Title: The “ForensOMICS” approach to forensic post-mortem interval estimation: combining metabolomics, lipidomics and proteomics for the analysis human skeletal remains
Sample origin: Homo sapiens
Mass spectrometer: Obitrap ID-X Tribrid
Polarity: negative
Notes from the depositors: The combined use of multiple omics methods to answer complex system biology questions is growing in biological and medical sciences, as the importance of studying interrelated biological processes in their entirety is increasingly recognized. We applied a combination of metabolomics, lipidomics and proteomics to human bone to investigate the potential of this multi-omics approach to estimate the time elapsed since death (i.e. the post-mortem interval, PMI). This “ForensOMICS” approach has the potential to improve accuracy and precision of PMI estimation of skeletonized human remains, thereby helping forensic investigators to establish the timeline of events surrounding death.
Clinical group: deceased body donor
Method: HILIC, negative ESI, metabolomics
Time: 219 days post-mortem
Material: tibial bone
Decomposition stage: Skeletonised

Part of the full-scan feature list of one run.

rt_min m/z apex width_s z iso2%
6.85 718.551 3.6e4 5 - -
6.85 563.522 2.7e4 22 - -
6.86 1073.580 6.5e4 7 1 -
6.86 995.564 4.0e4 5 - -
6.86 701.605 2.8e4 20 1 -
6.87 377.299 2.9e4 40 - -
6.88 593.440 1.6e5 6 1 9
6.88 694.469 8.7e4 5 1 -
6.88 573.464 3.9e4 4 - -
6.89 730.327 5.5e4 35 - -
6.89 853.568 4.5e4 4 - -
6.89 929.579 3.8e4 7 1 -
6.89 675.483 3.4e4 7 - -
6.89 673.526 2.7e4 7 - -
6.90 770.576 5.7e4 6 1 -
6.90 759.514 4.6e4 6 1 -
6.90 643.471 2.7e4 5 1 -
6.90 721.516 7.8e4 6 1 18
6.90 597.511 7.6e4 5 1 39
6.91 563.429 4.5e4 5 1 -
6.92 517.298 8.5e4 83 - -
6.92 384.873 3.4e4 26 - -
6.92 827.497 3.1e4 6 - -
6.93 676.489 1.4e5 7 1 -
6.94 727.537 4.6e4 5 1 -
6.94 621.471 3.9e4 5 - -
6.94 744.478 3.1e4 6 - -
6.95 1139.226 6.9e4 5 1 100
6.95 1093.235 5.9e4 6 1 88
6.95 602.524 3.9e4 5 - -
6.95 740.521 3.8e4 6 1 -
6.95 1064.259 3.1e4 4 1 83
6.96 635.462 6.2e4 6 1 -
6.96 798.571 4.2e4 5 1 -
6.97 591.493 7.1e4 6 - -
6.98 648.495 1.2e5 6 1 -
6.98 608.443 8.2e4 6 1 40
6.98 829.567 7.7e4 6 1 -
6.98 897.553 4.5e4 4 1 -
6.98 441.279 4.0e4 80 - -
6.98 858.718 3.4e4 4 - -
6.98 590.431 3.2e4 6 - -
6.98 493.460 3.0e4 9 - -
6.99 717.537 3.7e4 6 - -
7.00 650.549 1.0e5 14 - -
7.00 1109.699 5.4e4 5 1 49
7.00 583.213 3.3e4 63 - -
7.01 507.476 1.2e5 9 1 -
7.01 675.565 7.4e4 4 1 -
7.01 754.581 5.8e4 6 1 -
7.01 988.539 3.8e4 4 - -
7.01 922.598 3.5e4 7 1 -
7.01 718.540 3.1e4 6 - -
7.01 1055.521 3.0e4 6 - -
7.01 789.473 2.8e4 19 - -
7.01 874.610 2.8e4 7 - -
7.02 833.634 1.4e5 5 1 -
7.02 727.621 1.1e5 12 - -
7.02 823.606 8.2e4 5 1 31
7.02 690.494 6.7e4 6 1 -
7.02 684.337 6.5e4 55 1 -
7.02 770.492 4.9e4 7 1 -
7.02 488.321 4.7e4 83 1 -
7.02 831.561 4.4e4 19 - -
7.02 816.572 3.3e4 9 - -
7.02 699.495 3.0e4 13 - -
7.02 657.532 2.7e4 6 - -
7.03 947.611 2.9e4 6 - -
7.04 919.548 1.4e5 6 1 20
7.04 987.535 6.5e4 5 - -
7.04 1027.629 4.6e4 3 1 -
7.04 749.532 3.5e4 6 - -
7.04 951.620 3.1e4 6 - -
7.04 658.366 2.8e4 35 - -
7.05 687.542 5.5e4 5 1 -
7.05 1175.785 2.8e4 4 - -
7.05 838.479 2.8e4 5 - -
7.06 693.576 1.6e5 6 1 -
7.06 680.505 2.9e4 9 - -
7.06 576.473 2.8e4 5 - -
7.07 710.521 1.4e5 6 1 34
7.07 775.546 1.1e5 7 1 -
7.07 586.503 5.1e4 4 - -
7.07 726.495 4.1e4 7 - -
7.08 635.502 1.2e5 6 1 22
7.08 627.493 8.6e4 5 1 -
7.08 747.531 7.2e4 8 1 -
7.08 629.508 6.5e4 8 1 -
7.08 633.341 6.5e4 87 1 -
7.08 607.324 5.4e4 5 - -
7.08 535.384 4.8e4 81 - -
7.08 601.376 3.9e4 24 - -
7.08 625.525 3.5e4 11 - -
7.08 1174.783 3.3e4 8 - -
7.08 489.342 3.1e4 13 - -
7.08 778.557 2.9e4 4 - -
7.08 834.528 2.9e4 4 - -
7.08 671.476 2.7e4 5 - -
7.08 710.362 2.7e4 31 - -
7.08 680.384 2.7e4 4 - -
7.09 602.489 1.3e5 9 1 39
7.09 675.387 1.0e5 22 - -
7.09 772.374 9.9e4 67 1 -
7.09 562.518 7.0e4 7 - -
7.09 697.408 6.0e4 17 1 -
7.09 618.351 5.2e4 39 - -
7.09 896.620 5.1e4 5 - -
7.09 596.479 4.7e4 8 - -
7.09 724.479 4.5e4 4 1 -
7.09 678.490 4.2e4 5 - -
7.09 807.426 3.4e4 24 - -
7.10 688.389 1.3e5 56 - -
7.10 819.619 5.2e4 6 1 -
7.10 558.463 5.1e4 6 1 -
7.10 536.197 5.1e4 16 - -
7.10 498.347 4.7e4 6 - -
7.10 733.438 4.6e4 53 - -
7.10 660.539 4.4e4 5 - -
7.10 651.549 4.2e4 7 - -
7.10 802.583 4.0e4 5 - -
7.10 561.302 3.9e4 8 1 -
7.10 739.535 3.7e4 9 - -
7.10 809.588 3.4e4 8 - -
7.10 564.497 3.3e4 5 - -
7.10 656.822 3.0e4 15 - -
7.10 536.279 2.7e4 8 - -
7.11 568.492 1.4e5 5 - -
7.11 446.375 8.5e4 6 1 36
7.11 421.297 7.4e4 84 1 -
7.11 531.370 6.7e4 74 - -
7.11 527.287 6.0e4 13 - -
7.11 644.379 5.6e4 51 - -
7.11 533.492 5.6e4 8 1 -
7.11 599.327 5.4e4 11 1 -
7.11 681.506 4.7e4 9 1 -
7.11 771.588 4.7e4 6 - -
7.11 383.351 4.2e4 9 - -
7.11 690.389 3.4e4 18 - -
7.11 589.554 3.2e4 5 - -
7.11 638.323 3.0e4 6 - -
7.12 714.503 1.1e5 6 1 -
7.12 606.508 9.0e4 5 1 -
7.12 456.404 7.8e4 5 1 -
7.12 473.394 6.8e4 5 1 -
7.12 463.326 5.8e4 53 1 -
7.12 1149.730 3.8e4 5 - -
7.12 612.388 3.6e4 20 - -
7.12 406.305 3.1e4 18 - -
7.12 790.403 3.0e4 13 - -
7.13 416.282 1.2e5 9 - -
7.13 455.248 1.0e5 203 - -
7.13 546.464 9.4e4 5 1 30
7.13 617.508 7.8e4 11 - -
7.13 606.322 7.6e4 23 - -
7.13 622.469 7.1e4 6 1 -
7.13 700.484 7.0e4 6 1 -
7.13 534.282 5.6e4 8 - -
7.13 573.483 5.4e4 5 1 -
7.13 676.391 5.3e4 46 - -
7.13 559.305 5.2e4 8 1 -
7.13 586.325 4.4e4 7 - -
7.13 904.615 3.4e4 6 - -
7.13 822.610 3.4e4 27 - -
7.14 642.376 1.5e5 55 1 -
7.14 544.311 1.3e5 143 1 -
7.14 600.373 6.9e4 40 - -
7.14 519.388 6.6e4 25 1 -
7.14 884.734 5.7e4 5 1 -
7.14 445.219 3.8e4 26 - -
7.14 746.576 3.3e4 6 - -
7.14 718.363 3.1e4 29 - -
7.14 670.470 3.0e4 4 - -
7.14 649.487 2.7e4 5 - -
7.15 686.427 9.1e4 57 1 -
7.15 650.367 7.8e4 79 - -
7.15 511.174 7.4e4 63 - -
7.15 793.602 5.2e4 6 - -
7.15 932.682 4.5e4 5 1 -
7.15 683.311 3.5e4 13 - -
7.15 500.850 3.0e4 9 - -
7.15 422.111 2.8e4 15 - -
7.15 724.808 2.7e4 12 - -
7.16 451.309 1.5e5 53 - -
7.16 530.368 1.5e5 84 - -
7.16 782.611 7.0e4 5 1 -
7.16 591.492 4.6e4 6 - -
7.16 637.321 4.2e4 9 - -
7.16 571.335 3.9e4 8 - -
7.16 701.605 3.2e4 8 - -
7.16 724.870 3.0e4 42 - -
7.17 726.384 1.2e5 82 - -
7.17 491.316 4.9e4 17 - -
7.17 439.352 4.8e4 12 - -
7.17 668.506 3.4e4 12 - -
7.17 783.573 3.4e4 4 - -
7.17 714.841 3.1e4 18 - -
7.18 1123.713 5.0e4 8 1 -
7.19 452.311 5.3e4 12 - -
7.19 731.329 3.8e4 16 - -
7.19 770.582 3.6e4 6 - -
7.19 397.087 2.7e4 34 - -
7.20 727.435 3.6e4 5 1 -
7.20 697.575 3.0e4 8 - -
7.21 791.598 2.8e4 19 - -
7.22 705.438 7.8e4 5 1 -
7.22 816.573 6.2e4 8 1 -
7.22 727.387 6.0e4 75 - -
7.22 788.585 5.8e4 6 1 28
7.23 696.460 1.4e5 5 - -
7.23 630.471 8.6e4 5 1 -
7.23 676.559 6.4e4 6 1 -
7.23 775.550 3.9e4 8 - -
7.23 654.529 3.5e4 5 - -
7.23 1125.716 3.4e4 7 - -
7.24 649.543 5.8e4 6 - -
7.25 829.395 2.8e4 5 - -
7.25 690.505 1.2e5 6 1 -
7.25 963.622 7.4e4 9 1 -
7.25 899.789 6.9e4 6 1 -
7.25 697.463 5.7e4 6 - -
7.25 703.537 5.6e4 5 1 -
7.25 698.458 5.5e4 5 - -
7.25 991.960 5.4e4 3 - -
7.25 767.425 5.2e4 6 1 -
7.25 553.434 4.0e4 6 - -
7.25 655.361 4.0e4 3 - -
7.25 1018.972 4.0e4 3 - -
7.25 761.408 3.7e4 5 - -
7.25 772.591 3.6e4 6 - -
7.25 774.375 3.3e4 52 - -
7.25 752.566 3.1e4 3 - -
7.25 562.518 3.0e4 2 - -
7.26 631.451 1.6e5 5 1 -
7.26 827.750 1.5e5 6 1 28
7.26 888.620 1.4e5 5 1 25
7.26 489.393 1.2e5 8 1 -
7.26 636.480 1.0e5 5 1 -
7.26 675.542 8.7e4 6 - -
7.26 607.504 8.1e4 6 1 -
7.26 531.453 7.4e4 6 1 32
7.26 794.612 6.1e4 6 1 -
7.26 676.525 5.2e4 6 - -
7.26 632.528 5.2e4 7 - -
7.26 621.421 3.1e4 6 - -
7.26 693.421 2.9e4 4 - -
7.26 580.451 2.8e4 9 - -
7.27 680.526 1.1e5 6 1 -
7.27 773.543 9.4e4 8 1 -
7.27 699.438 9.1e4 5 1 25
7.27 723.479 4.9e4 7 1 -
7.27 867.586 3.5e4 9 - -
7.27 705.549 3.2e4 6 - -
7.27 835.412 2.9e4 5 - -
7.27 653.545 2.9e4 6 - -
7.28 605.334 4.7e4 41 - -
7.28 768.596 4.3e4 7 1 -
7.28 625.434 3.5e4 5 - -
7.28 948.613 2.8e4 6 - -
7.30 666.490 1.5e5 5 1 -
7.30 823.606 1.3e5 8 1 44
7.30 712.480 1.3e5 5 1 -
7.30 631.524 1.2e5 5 - -
7.30 552.497 9.0e4 5 1 -
7.30 637.514 7.0e4 5 - -
7.30 609.463 6.6e4 4 - -
7.30 682.522 6.2e4 7 - -
7.30 642.529 3.1e4 5 - -
7.31 556.492 9.1e4 5 1 -
7.31 638.453 7.5e4 5 1 42
7.31 467.445 6.6e4 5 1 -
7.31 1171.714 3.5e4 5 1 -
7.31 912.602 3.2e4 23 - -
7.31 546.464 3.2e4 5 - -
7.31 870.718 3.2e4 5 - -
7.32 790.558 1.0e5 5 1 39
7.32 868.573 7.9e4 4 1 -
7.32 649.370 7.4e4 79 - -
7.32 914.745 5.6e4 7 1 -
7.32 947.610 4.3e4 8 - -
7.32 901.622 3.9e4 8 - -
7.32 921.596 3.4e4 7 - -
7.32 665.472 3.1e4 5 - -
7.32 728.386 2.8e4 30 - -
7.32 941.593 2.8e4 5 1 -
7.32 862.605 2.8e4 3 - -
7.33 1019.609 5.0e4 5 1 -
7.33 940.645 4.2e4 7 1 -
7.33 832.451 2.9e4 27 - -
7.34 797.590 1.3e5 8 1 24
7.34 770.492 1.2e5 5 1 -
7.34 902.745 7.4e4 6 - -
7.34 849.573 5.8e4 5 1 -
7.34 838.479 4.9e4 5 1 -
7.34 572.341 3.2e4 28 - -
7.34 643.525 3.1e4 10 - -
7.34 741.602 2.9e4 5 - -
7.34 875.607 2.8e4 12 1 -
7.35 626.534 1.1e5 8 1 -
7.35 699.542 8.8e4 6 1 -
7.35 989.638 5.9e4 7 1 32
7.35 1032.755 4.7e4 6 1 -
7.35 906.466 3.2e4 3 - -
7.36 793.594 6.1e4 7 - -
7.37 871.609 5.0e4 5 1 -
7.37 618.503 3.7e4 7 1 -
7.37 584.481 3.1e4 9 - -
7.38 500.430 7.9e4 6 1 -
7.38 814.657 7.4e4 5 1 -
7.38 797.509 3.5e4 9 - -
7.38 669.543 2.9e4 13 - -
7.39 859.650 9.4e4 6 1 20
7.39 778.561 8.8e4 6 1 47
7.39 594.508 5.6e4 15 1 -
7.39 934.644 3.9e4 8 1 -
7.39 814.548 3.9e4 5 - -
7.39 796.508 3.5e4 8 - -
7.39 614.489 3.3e4 9 - -
7.39 361.124 3.2e4 3 - -
7.39 377.299 3.1e4 24 - -
7.39 674.510 3.1e4 7 - -
7.40 570.463 1.3e5 6 1 26
7.40 597.483 8.3e4 5 - -
7.40 572.479 8.2e4 7 - -
7.40 967.851 6.9e4 9 - -
7.40 844.413 5.2e4 29 - -
7.40 589.427 3.9e4 4 - -
7.40 694.474 3.1e4 7 - -
7.41 755.350 3.7e4 70 - -
7.41 563.429 2.8e4 5 - -
7.41 611.498 2.7e4 5 - -
7.42 560.479 4.7e4 6 - -
7.42 1137.729 3.2e4 4 - -
7.42 742.537 3.0e4 4 - -
7.43 631.524 9.5e4 6 - -
7.43 682.520 5.2e4 7 1 -
7.43 470.419 3.4e4 6 - -
7.43 770.569 3.4e4 5 - -
7.43 794.545 3.4e4 6 1 -
7.43 1008.533 3.2e4 5 - -
7.43 698.578 2.8e4 6 - -
7.44 801.562 1.4e5 5 1 -
7.44 570.508 9.3e4 6 1 -
7.44 624.519 6.1e4 12 1 -
7.44 841.566 5.7e4 8 1 -
7.44 851.596 4.6e4 5 - -
7.44 820.564 4.0e4 10 1 -
7.44 706.543 3.8e4 9 1 -
7.44 979.554 3.3e4 5 - -
7.44 1034.549 2.9e4 10 - -
7.44 495.360 2.8e4 26 - -
7.44 725.454 2.8e4 16 - -
7.44 662.510 2.8e4 5 3 -
7.44 653.546 2.8e4 5 - -
7.45 872.560 1.6e5 6 1 16
7.45 843.580 1.4e5 6 1 16
7.45 657.466 5.7e4 15 1 -
7.45 853.764 5.4e4 8 1 -
7.45 966.562 5.3e4 10 - -
7.45 968.853 4.9e4 12 - -
7.45 557.468 3.4e4 9 - -
7.45 561.484 2.9e4 7 - -
7.46 898.575 1.4e5 10 1 -
7.46 940.546 6.6e4 5 1 -
7.46 911.568 5.2e4 6 1 -
7.46 852.600 4.7e4 4 - -
7.46 713.558 3.7e4 6 1 -
7.46 715.568 2.9e4 4 - -
7.46 965.636 2.7e4 6 - -
7.48 915.637 6.2e4 7 1 -
7.48 595.447 4.5e4 6 - -
7.48 440.284 2.9e4 16 - -
7.48 886.660 2.9e4 7 1 -
7.49 605.476 1.6e5 6 1 -
7.49 902.745 1.3e5 5 1 16
7.49 676.525 5.9e4 6 1 -
7.50 961.626 4.9e4 6 1 -
7.50 864.640 4.5e4 6 1 -
7.50 732.513 4.3e4 5 - -
7.50 787.555 3.2e4 12 - -
7.50 477.156 3.1e4 5 - -
7.52 832.595 1.4e5 9 - -
7.52 720.504 8.8e4 6 1 -
7.52 726.610 7.3e4 20 - -
7.52 889.621 4.7e4 6 1 -
7.52 936.614 3.5e4 3 - -
7.52 587.429 2.9e4 8 - -
7.53 509.375 1.3e5 5 1 27
7.53 910.635 3.2e4 5 1 -
7.54 788.587 3.2e4 6 - -
7.55 801.609 7.5e4 6 1 -
7.55 884.735 3.3e4 6 - -
7.55 583.388 3.0e4 5 1 -
7.56 725.606 1.2e5 20 - -
7.56 757.547 1.2e5 8 1 -
7.56 673.559 8.2e4 5 1 -
7.56 935.611 5.4e4 5 - -
7.56 771.611 3.8e4 11 1 -
7.56 743.616 3.7e4 12 1 -
7.56 649.518 2.7e4 10 - -
7.57 560.347 1.1e5 48 1 -
